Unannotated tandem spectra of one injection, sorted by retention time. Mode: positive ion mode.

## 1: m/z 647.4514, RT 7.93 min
137.0990 (I=8.5)
151.0341 (I=10.1)
162.0700 (I=11.7)
211.0626 (I=40.7)
229.0718 (I=10.9)
241.1457 (I=8.2)
267.1508 (I=8.5)
318.1784 (I=13.3)
363.1699 (I=18.3)
423.2037 (I=12.2)
476.2928 (I=12.0)
534.4785 (I=8.8)
535.3152 (I=17.6)
536.3259 (I=11.4)
587.4228 (I=32.4)
588.4235 (I=12.8)
645.4506 (I=8.2)
647.4512 (I=100.0)

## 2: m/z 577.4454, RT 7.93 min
122.0715 (I=2.3)
123.1159 (I=2.2)
171.0688 (I=2.5)
223.1722 (I=2.2)
237.1438 (I=2.1)
253.1394 (I=7.7)
259.1684 (I=2.0)
269.1757 (I=2.9)
286.1896 (I=1.6)
295.1894 (I=14.6)
296.2045 (I=2.7)
325.1632 (I=1.8)
392.2978 (I=1.7)
400.2407 (I=2.5)
409.1008 (I=2.8)
535.4092 (I=2.4)
575.4228 (I=8.8)
577.4435 (I=100.0)

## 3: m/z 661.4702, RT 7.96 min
161.0587 (I=6.2)
179.0716 (I=5.2)
189.0554 (I=3.4)
197.0796 (I=2.4)
207.0654 (I=10.6)
225.0755 (I=25.6)
226.0809 (I=3.6)
243.0850 (I=2.5)
377.1904 (I=6.4)
437.2123 (I=3.9)
489.3137 (I=8.5)
490.3189 (I=2.4)
549.3369 (I=9.1)
601.4427 (I=10.8)
602.4459 (I=3.7)
658.4990 (I=7.5)
659.5031 (I=3.6)
661.4642 (I=100.0)

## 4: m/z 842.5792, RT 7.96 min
254.1517 (I=13.8)
272.1608 (I=9.4)
300.1600 (I=41.7)
318.1703 (I=27.0)
328.1525 (I=15.4)
346.1651 (I=51.0)
347.1684 (I=20.8)
364.1771 (I=11.3)
558.3046 (I=7.0)
587.3427 (I=6.6)
610.4020 (I=10.2)
670.4236 (I=11.7)
671.4341 (I=13.0)
722.5341 (I=7.6)
730.4463 (I=6.9)
782.5451 (I=11.0)
783.5615 (I=15.8)
842.5765 (I=100.0)

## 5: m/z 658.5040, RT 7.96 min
161.0598 (I=14.5)
162.0627 (I=4.2)
179.0708 (I=12.1)
189.0555 (I=10.8)
197.0788 (I=10.5)
207.0650 (I=31.9)
225.0757 (I=100.0)
226.0796 (I=8.0)
243.0843 (I=10.5)
377.1917 (I=13.7)
437.2111 (I=6.0)
489.3178 (I=17.9)
546.3726 (I=8.3)
549.3389 (I=22.5)
601.4427 (I=30.5)
602.4540 (I=4.4)
656.4835 (I=11.4)
658.5000 (I=39.4)

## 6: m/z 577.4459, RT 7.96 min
109.0709 (I=3.2)
130.1584 (I=3.3)
133.0686 (I=4.4)
155.1264 (I=3.0)
195.1005 (I=3.2)
197.0820 (I=4.1)
225.0757 (I=4.3)
237.1410 (I=5.4)
291.1375 (I=3.7)
295.1858 (I=14.2)
296.1839 (I=5.4)
463.2670 (I=3.0)
482.8271 (I=4.0)
511.2596 (I=3.2)
517.4177 (I=3.5)
542.7900 (I=3.6)
575.4293 (I=6.4)
577.4382 (I=100.0)

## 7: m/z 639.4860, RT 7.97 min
133.0648 (I=6.4)
151.0727 (I=7.8)
161.0604 (I=13.8)
162.0645 (I=4.1)
179.0688 (I=28.6)
189.0551 (I=5.4)
197.0804 (I=13.9)
207.0663 (I=37.9)
218.1154 (I=5.9)
225.0751 (I=100.0)
226.0793 (I=23.4)
227.0785 (I=7.1)
236.1352 (I=4.5)
243.0878 (I=4.3)
264.1166 (I=8.8)
265.1328 (I=4.4)

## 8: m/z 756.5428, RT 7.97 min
219.1357 (I=6.3)
246.1522 (I=10.6)
256.1326 (I=9.7)
274.1437 (I=13.8)
292.1488 (I=8.0)
302.1361 (I=12.0)
317.1681 (I=8.7)
320.1475 (I=66.7)
321.1486 (I=5.5)
361.1510 (I=5.2)
472.2641 (I=18.0)
584.3904 (I=20.4)
585.3860 (I=11.1)
644.4100 (I=6.5)
696.5171 (I=16.0)
697.5125 (I=13.9)
753.5609 (I=5.0)
756.5359 (I=100.0)

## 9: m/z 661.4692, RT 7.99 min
161.0602 (I=5.7)
179.0679 (I=6.7)
189.0533 (I=3.7)
207.0648 (I=15.1)
225.0740 (I=43.3)
226.0779 (I=5.8)
243.0860 (I=4.6)
377.1887 (I=6.5)
437.2083 (I=3.6)
489.3144 (I=8.7)
490.3178 (I=3.5)
546.3745 (I=4.6)
549.3357 (I=8.3)
601.4379 (I=15.9)
602.4418 (I=5.1)
658.4965 (I=14.9)
659.4976 (I=9.9)
661.4623 (I=100.0)

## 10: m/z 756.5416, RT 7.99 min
228.1341 (I=7.2)
246.1470 (I=9.2)
256.1342 (I=10.7)
274.1400 (I=10.5)
275.1415 (I=6.4)
292.1534 (I=6.3)
302.1384 (I=10.1)
320.1471 (I=57.5)
321.1490 (I=6.3)
360.1376 (I=5.8)
472.2616 (I=20.9)
473.2750 (I=6.0)
584.3893 (I=17.5)
585.3923 (I=6.1)
644.4103 (I=7.7)
696.5117 (I=11.2)
697.5079 (I=4.8)
756.5325 (I=100.0)

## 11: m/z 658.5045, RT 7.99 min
151.0757 (I=4.2)
161.0606 (I=8.2)
179.0681 (I=16.1)
189.0529 (I=9.2)
197.0793 (I=7.6)
207.0641 (I=27.7)
225.0754 (I=100.0)
226.0785 (I=13.9)
243.0856 (I=10.0)
377.1891 (I=9.4)
434.2469 (I=6.5)
489.3147 (I=17.0)
546.3734 (I=14.6)
547.3784 (I=4.2)
549.3376 (I=16.1)
601.4423 (I=20.4)
656.4760 (I=7.1)
658.4962 (I=63.1)

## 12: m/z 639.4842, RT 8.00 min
107.0827 (I=4.9)
119.0474 (I=4.9)
150.0946 (I=4.2)
179.0682 (I=7.6)
180.0737 (I=4.6)
189.0587 (I=4.2)
190.1187 (I=6.5)
192.1401 (I=7.9)
193.1373 (I=4.5)
207.0685 (I=15.1)
218.0961 (I=4.9)
221.1208 (I=5.6)
225.0746 (I=100.0)
226.0784 (I=16.1)
243.0781 (I=4.5)
264.1258 (I=12.8)
338.2085 (I=4.9)
453.2235 (I=4.2)

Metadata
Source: Pseudomonas aeruginosa
Mass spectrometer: microTOF LC
Strain: PA14
Extract: ethyl acetate/methanol
Genotype: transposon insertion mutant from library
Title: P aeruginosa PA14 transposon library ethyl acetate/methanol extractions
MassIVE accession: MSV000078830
